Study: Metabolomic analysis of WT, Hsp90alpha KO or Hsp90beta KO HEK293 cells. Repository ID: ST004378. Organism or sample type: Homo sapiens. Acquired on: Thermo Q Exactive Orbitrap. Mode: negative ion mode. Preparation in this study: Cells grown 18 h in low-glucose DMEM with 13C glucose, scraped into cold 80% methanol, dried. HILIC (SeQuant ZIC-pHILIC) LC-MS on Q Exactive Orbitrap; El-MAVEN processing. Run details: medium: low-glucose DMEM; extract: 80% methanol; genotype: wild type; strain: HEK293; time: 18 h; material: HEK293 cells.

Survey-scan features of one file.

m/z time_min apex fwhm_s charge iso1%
195.086 15.62 2.9e4 14 - -
255.108 15.64 3.8e5 25 - -
391.040 15.64 1.4e5 27 - -
231.063 15.64 1.0e5 25 - -
347.216 15.64 9.2e4 16 - -
445.193 15.64 9.0e4 15 - -
467.035 15.64 6.6e4 27 - -
413.022 15.64 4.7e4 25 - -
543.170 15.64 4.7e4 15 - -
240.516 15.64 4.5e4 14 - -
383.193 15.64 4.0e4 13 - -
565.154 15.64 3.5e4 13 - -
160.893 15.64 3.4e4 8 - -
293.063 15.66 3.1e5 24 1 9
369.058 15.66 1.1e5 23 - -
375.066 15.66 6.2e4 25 - -
337.111 15.66 6.0e4 24 - -
489.019 15.66 5.3e4 27 - -
135.030 15.66 4.0e4 57 - -
135.051 15.66 3.0e4 20 - -
390.116 15.68 6.6e4 15 - -
329.040 15.68 4.1e4 24 - -
119.039 15.70 4.6e4 8 - -
256.111 15.70 3.8e4 24 - -
141.067 15.70 3.2e4 42 - -
122.025 15.75 2.0e5 71 - -
138.014 15.75 3.5e4 150 - -
118.041 15.77 6.7e4 24 - -
194.057 15.77 3.9e4 227 - -
289.010 15.79 1.1e5 19 - -
584.046 15.79 9.7e4 15 - -
331.000 15.79 8.0e4 292 - -
119.039 15.79 4.9e4 41 - -
175.025 15.79 4.2e4 23 - -
601.012 15.79 3.9e4 13 - -
181.045 15.79 3.9e4 18 - -
585.050 15.81 3.8e5 15 1 16
590.067 15.81 1.7e5 15 - -
292.020 15.81 1.1e5 15 - -
589.063 15.81 4.1e4 14 - -
111.045 15.81 3.3e4 149 - -
238.981 15.81 3.1e4 6 - -
91.030 15.81 3.0e4 13 - -
402.995 15.83 9.3e4 18 - -
588.060 15.83 6.4e4 17 - -
582.040 15.83 5.9e4 14 1 49
294.528 15.83 4.8e4 14 - -
607.032 15.83 3.0e4 10 - -
376.100 15.85 6.7e4 14 - -
153.067 15.85 3.0e4 56 - -
170.082 15.85 2.9e4 111 - -
154.034 15.87 3.1e4 130 - -
154.051 15.90 7.6e4 299 - -
100.040 15.92 3.4e4 172 - -
187.120 15.92 3.3e4 23 - -
367.982 15.94 8.9e4 19 - -
346.000 15.94 6.9e4 21 - -
141.092 15.94 4.5e4 271 - -
119.031 15.94 3.6e4 8 - -
389.964 15.94 3.3e4 17 - -
126.936 15.94 3.3e4 120 - -
170.046 15.96 1.0e5 157 - -
230.013 15.96 5.9e4 18 - -
119.039 15.96 4.4e4 44 - -
160.044 15.96 3.5e4 19 - -
163.051 15.96 3.1e4 134 - -
138.026 15.96 2.9e4 17 - -
270.005 15.98 1.1e5 19 - -
403.558 15.98 8.0e4 17 - -
347.949 15.98 3.6e4 13 - -
126.056 16.00 1.2e5 40 - -
362.084 16.00 4.1e4 10 - -
233.030 16.02 9.3e4 14 - -
312.904 16.02 3.8e4 70 - -
236.040 16.02 3.6e4 10 - -
465.959 16.02 3.2e4 14 - -
464.967 16.02 2.9e4 17 - -
174.947 16.05 1.0e5 113 - -
276.936 16.07 4.8e4 79 - -
434.851 16.09 3.6e4 69 - -
310.979 16.09 2.9e4 32 - -
175.036 16.11 3.7e4 14 - -
167.010 16.11 3.1e4 126 - -
254.913 16.13 5.3e4 92 - -
197.895 16.15 4.4e4 83 - -
316.854 16.15 3.2e4 53 - -
178.884 16.15 2.9e4 20 - -
299.006 16.18 3.5e4 22 - -
432.862 16.18 3.4e4 55 - -
171.030 16.18 3.1e4 43 - -
274.872 16.20 4.5e4 40 - -
178.015 16.20 3.2e4 88 - -
196.895 16.22 3.9e5 68 - -
198.959 16.22 8.5e4 108 - -
181.947 16.22 6.3e4 78 - -
410.880 16.24 4.7e4 44 - -
434.865 16.24 4.2e4 74 - -
234.926 16.24 2.9e4 63 - -
240.970 16.26 3.8e4 143 - -
192.041 16.26 3.4e4 145 - -
412.870 16.26 3.1e4 48 - -
239.060 16.26 3.0e4 112 - -
322.973 16.29 3.6e4 73 - -
330.914 16.29 3.2e4 66 - -
358.988 16.33 3.7e4 30 - -
352.968 16.33 3.6e4 35 - -
95.976 16.33 3.5e4 102 - -
138.025 16.33 3.2e4 68 - -
122.025 16.35 2.0e5 82 - -
274.887 16.37 4.6e4 68 - -
456.847 16.37 3.7e4 56 - -
308.057 16.37 3.6e4 111 - -
213.150 16.39 5.2e4 304 - -
238.981 16.39 3.2e4 56 - -
163.004 16.39 3.1e4 68 - -
179.976 16.42 2.9e4 52 - -
238.910 16.46 4.4e4 69 - -
213.113 16.48 2.8e4 80 - -
473.039 16.50 1.5e5 16 1 17
237.124 16.52 6.7e4 261 - -
495.021 16.52 5.1e4 18 - -
236.016 16.55 1.5e5 17 - -
478.055 16.55 5.4e4 17 - -
119.039 16.55 4.2e4 27 - -
140.010 16.57 2.9e4 71 - -
272.883 16.59 5.0e4 41 - -
238.524 16.59 4.8e4 17 - -
135.895 16.59 4.1e4 65 - -
137.004 16.61 1.5e5 106 - -
236.931 16.61 6.0e4 55 - -
296.984 16.61 3.0e4 27 - -
394.906 16.63 5.0e4 65 - -
328.059 16.63 3.5e4 74 - -
142.996 16.68 3.4e4 66 - -
364.961 16.70 8.2e4 40 - -
236.887 16.70 6.0e4 31 - -
130.042 16.72 8.6e4 80 - -
200.955 16.72 4.0e4 66 - -
119.025 16.74 3.4e4 127 - -
358.869 16.74 3.3e4 56 - -
298.932 16.76 1.8e5 68 - -
195.906 16.76 9.0e4 55 - -
118.927 16.76 5.9e4 66 - -
320.913 16.76 5.3e4 50 - -
318.877 16.76 3.4e4 43 - -
114.934 16.79 1.1e5 87 - -
250.948 16.79 5.8e4 61 - -
143.991 16.79 5.3e4 36 - -
299.006 16.79 5.3e4 39 - -
258.913 16.79 5.2e4 44 - -
171.041 16.79 3.7e4 168 - -
342.979 16.79 3.5e4 50 - -
260.892 16.79 3.1e4 38 - -
402.916 16.79 3.0e4 33 - -
282.958 16.81 1.9e5 50 - -
204.971 16.81 4.9e4 34 - -
358.941 16.81 4.0e4 62 - -
198.932 16.83 3.1e4 30 - -
100.986 16.83 2.9e4 20 - -
117.929 16.85 2.2e5 81 - -
270.102 16.85 1.3e5 266 - -
380.935 16.85 5.1e4 51 - -
296.895 16.85 4.4e4 42 - -
141.023 16.85 3.1e4 29 - -
202.026 16.85 3.0e4 22 - -
199.072 16.87 3.0e4 55 - -
181.062 16.89 3.7e4 258 - -
119.031 16.89 3.4e4 22 - -
141.011 16.89 3.1e4 55 - -
130.061 16.92 8.1e4 79 - -
192.911 16.92 3.4e4 43 - -
138.015 16.92 2.9e4 9 - -
136.892 16.94 9.7e4 61 - -
149.036 16.94 3.1e4 119 - -
196.903 16.94 3.1e4 29 - -
581.965 16.96 7.0e4 21 - -
269.249 16.96 3.6e4 138 - -
134.895 16.98 3.0e5 66 - -
87.020 16.98 2.4e5 421 - -
164.047 16.98 1.8e5 312 - -
216.854 16.98 9.2e4 29 - -
400.003 16.98 5.8e4 23 - -
119.039 16.98 4.8e4 26 - -
130.015 16.98 4.0e4 259 - -
365.030 16.98 3.5e4 37 - -
141.067 16.98 3.3e4 63 - -
152.072 16.98 3.2e4 59 - -
195.041 16.98 2.9e4 74 - -
539.974 17.00 3.1e4 10 - -
221.060 17.00 3.0e4 17 - -
171.030 17.00 3.0e4 9 - -
112.023 17.00 2.9e4 50 - -
463.007 17.02 4.0e4 23 - -
183.041 17.02 3.1e4 40 - -
80.018 17.04 1.3e5 8 - -
417.995 17.04 7.9e4 14 - -
463.979 17.04 6.6e4 19 - -
150.056 17.04 6.5e4 264 - -
517.964 17.04 5.7e4 13 - -
805.069 17.04 5.7e4 14 - -
665.095 17.04 5.4e4 9 - -
519.988 17.04 3.8e4 15 - -
253.217 17.04 3.4e4 120 - -
354.023 17.04 3.3e4 10 - -
166.034 17.04 3.2e4 110 - -
183.066 17.04 3.0e4 48 - -
947.883 17.04 2.9e4 10 - -
641.138 17.06 3.9e5 11 1 26
240.051 17.06 3.5e5 15 1 14
424.048 17.06 1.3e5 21 - -
362.031 17.06 1.2e5 18 - -
498.006 17.06 9.9e4 15 - -
761.104 17.06 9.6e4 13 - -
538.000 17.06 8.2e4 21 - -
559.984 17.06 7.8e4 24 - -
441.997 17.06 7.7e4 19 - -
324.076 17.06 7.5e4 14 - -
441.970 17.06 7.1e4 19 - -
707.087 17.06 7.1e4 14 - -
216.051 17.06 5.7e4 14 - -
781.956 17.06 5.4e4 15 - -
77.718 17.06 4.7e4 13 - -
178.977 17.06 3.7e4 45 - -
194.989 17.06 3.4e4 29 - -
729.068 17.06 3.4e4 14 - -
258.052 17.06 3.3e4 108 - -
402.053 17.06 3.1e4 13 - -
110.025 17.08 3.1e5 416 - -
312.823 17.08 2.6e5 270 - -
462.004 17.08 2.5e5 23 - -
364.026 17.08 2.4e5 19 - -
685.105 17.08 1.8e5 14 1 31
178.044 17.08 1.4e5 238 - -
783.086 17.08 8.0e4 14 - -
440.009 17.08 7.2e4 18 - -
358.018 17.08 6.1e4 16 - -
426.023 17.08 6.1e4 23 - -
196.061 17.08 5.8e4 18 - -
687.080 17.08 4.6e4 13 - -
119.039 17.08 4.4e4 18 - -
190.999 17.08 3.1e4 45 - -
284.041 17.10 4.1e4 15 - -
211.061 17.10 3.3e4 121 - -
386.008 17.13 5.2e4 19 - -
213.026 17.15 7.8e4 306 - -
446.030 17.15 6.9e4 23 - -
603.947 17.15 4.2e4 15 - -
125.044 17.17 5.3e4 168 - -
414.003 17.17 3.3e4 15 - -
91.004 17.17 2.9e4 36 - -
158.090 17.17 2.9e4 9 - -
483.986 17.19 1.2e5 24 - -
128.018 17.19 4.1e4 141 - -
165.056 17.19 3.4e4 22 - -
505.967 17.19 3.1e4 11 - -
138.031 17.21 5.0e4 27 - -
119.030 17.21 4.8e4 67 - -
120.035 17.21 3.3e4 119 - -
561.958 17.21 2.9e4 20 - -
134.036 17.23 2.9e4 112 - -
126.905 17.25 8.0e4 292 - -
121.031 17.25 7.9e4 23 - -
119.039 17.25 4.2e4 21 - -
358.941 17.25 3.6e4 19 - -
198.932 17.27 3.1e4 18 - -
244.985 17.27 2.9e4 87 - -
278.926 17.27 2.8e4 17 - -
207.009 17.30 6.9e4 105 - -
142.020 17.32 2.2e5 89 1 19
130.061 17.32 9.9e4 24 - -
192.078 17.32 4.0e4 180 - -
236.887 17.34 4.1e4 24 - -
156.912 17.34 3.2e4 17 - -
336.887 17.36 7.1e4 19 - -
328.058 17.36 3.0e4 22 - -
236.931 17.38 4.9e4 21 - -
218.006 17.38 3.2e4 26 - -
282.958 17.40 2.3e5 19 - -
298.932 17.40 1.5e5 21 - -
283.029 17.40 4.5e4 23 - -
318.877 17.40 4.4e4 21 - -
200.955 17.40 4.2e4 19 - -
135.031 17.40 3.6e4 58 - -
203.023 17.40 3.6e4 84 - -
141.023 17.40 3.1e4 19 - -
144.075 17.40 3.0e4 9 - -
374.961 17.40 2.9e4 17 - -
154.928 17.43 1.5e5 22 - -
130.061 17.43 8.5e4 12 - -
204.971 17.43 5.4e4 21 - -
152.047 17.43 5.3e4 32 - -
328.925 17.43 5.3e4 21 - -
204.041 17.43 2.9e4 32 - -
312.904 17.43 2.8e4 16 - -
99.006 17.45 2.6e5 100 - -
127.001 17.45 2.6e5 80 - -
116.973 17.45 1.7e5 21 - -
198.918 17.45 1.6e5 22 - -
263.035 17.45 1.4e5 146 - -
256.991 17.45 1.0e5 115 - -
299.006 17.45 5.9e4 23 - -
164.957 17.45 5.5e4 21 - -
320.913 17.45 5.1e4 19 - -
394.906 17.45 5.0e4 18 - -
258.913 17.45 5.0e4 19 - -
219.007 17.45 3.9e4 23 - -
138.015 17.45 3.4e4 25 - -
296.984 17.45 2.9e4 21 - -
201.026 17.47 2.3e5 134 1 11
151.061 17.47 1.4e5 357 - -
178.062 17.47 1.1e5 298 - -
246.981 17.47 1.0e5 21 - -
305.023 17.47 9.4e4 19 - -
280.921 17.47 6.4e4 18 - -
112.937 17.47 6.3e4 12 - -
296.895 17.47 6.3e4 18 - -
380.935 17.47 4.6e4 18 - -
322.973 17.47 4.2e4 19 - -
402.916 17.47 3.9e4 17 - -
169.098 17.47 3.1e4 21 - -
342.895 17.47 2.9e4 14 - -
181.009 17.49 1.5e5 28 - -
214.981 17.49 7.4e4 101 - -
261.017 17.49 6.8e4 24 - -
292.958 17.49 6.7e4 27 - -
263.012 17.49 6.5e4 22 - -
143.991 17.49 6.1e4 16 - -
181.947 17.49 5.2e4 21 - -
164.999 17.49 4.9e4 101 - -
258.926 17.49 4.6e4 33 - -
156.925 17.49 4.4e4 22 - -
119.031 17.49 4.3e4 21 - -
328.984 17.49 3.3e4 12 - -
381.009 17.49 3.2e4 17 - -
146.966 17.49 3.0e4 12 - -
119.025 17.49 2.9e4 21 - -
85.004 19.55 1.1e5 4 - -
114.020 19.55 1.0e5 6 - -
72.993 19.55 9.9e4 6 - -
102.020 19.55 9.2e4 6 - -
103.004 19.55 9.0e4 6 - -
99.020 19.55 6.3e4 6 - -
87.009 19.55 4.9e4 6 - -
155.002 19.55 4.7e4 6 - -
95.025 19.55 4.6e4 6 - -
92.025 19.55 4.4e4 6 - -
100.004 19.55 4.3e4 6 - -
74.025 19.55 4.2e4 6 - -
78.959 19.55 3.8e4 6 - -
126.965 19.55 3.5e4 12 - -
122.036 19.55 2.9e4 6 - -
159.965 19.55 2.9e4 7 - -
117.019 19.58 3.0e5 21 1 5
217.003 19.58 2.5e5 6 1 7
194.946 19.58 8.7e4 6 - -
201.026 19.58 8.1e4 6 1 8
255.233 19.58 6.9e4 6 1 18
191.020 19.58 5.7e4 6 - -
283.264 19.58 5.4e4 4 - -
146.046 19.58 4.9e4 6 - -
174.992 19.58 4.2e4 6 - -
174.947 19.58 3.5e4 7 - -
176.936 19.58 3.4e4 6 - -
98.025 19.67 3.9e5 8 - -
83.025 19.67 2.8e5 6 - -
85.004 19.67 1.2e5 6 - -
72.993 19.67 9.0e4 6 1 4
146.966 19.67 7.4e4 6 - -
113.036 19.67 6.1e4 12 - -
116.035 19.67 6.0e4 7 - -
89.996 19.67 3.4e4 6 - -
75.009 19.81 3.0e5 6 - -
141.017 19.85 2.2e5 22 - -
191.020 19.85 7.0e4 7 1 11
146.966 19.85 3.9e4 9 - -
113.036 19.92 3.7e5 4 - -
90.010 19.92 3.2e5 4 - -
90.020 19.92 1.4e5 13 - -
124.015 19.92 9.9e4 5 - -
155.002 19.92 6.2e4 9 - -
116.983 19.92 3.3e4 17 - -
88.988 19.94 3.6e5 4 - -
74.025 19.94 2.7e5 6 - -
93.009 19.94 2.4e5 8 - -
103.999 19.94 6.9e4 8 - -
91.004 19.94 6.2e4 10 - -
145.052 19.94 5.5e4 4 - -
105.046 19.94 5.0e4 17 - -
94.041 19.94 4.6e4 15 - -
105.019 19.94 4.3e4 8 - -
111.056 19.94 4.0e4 16 - -
80.025 19.94 3.3e4 15 - -
81.046 19.94 3.1e4 15 - -
100.988 19.94 3.0e4 8 - -
168.989 19.96 9.3e4 15 - -
138.020 19.98 2.6e5 16 - -
132.030 19.98 1.6e5 9 1 5
115.051 19.98 1.5e5 8 - -
128.960 19.98 5.6e4 17 - -
170.057 19.98 4.7e4 16 - -
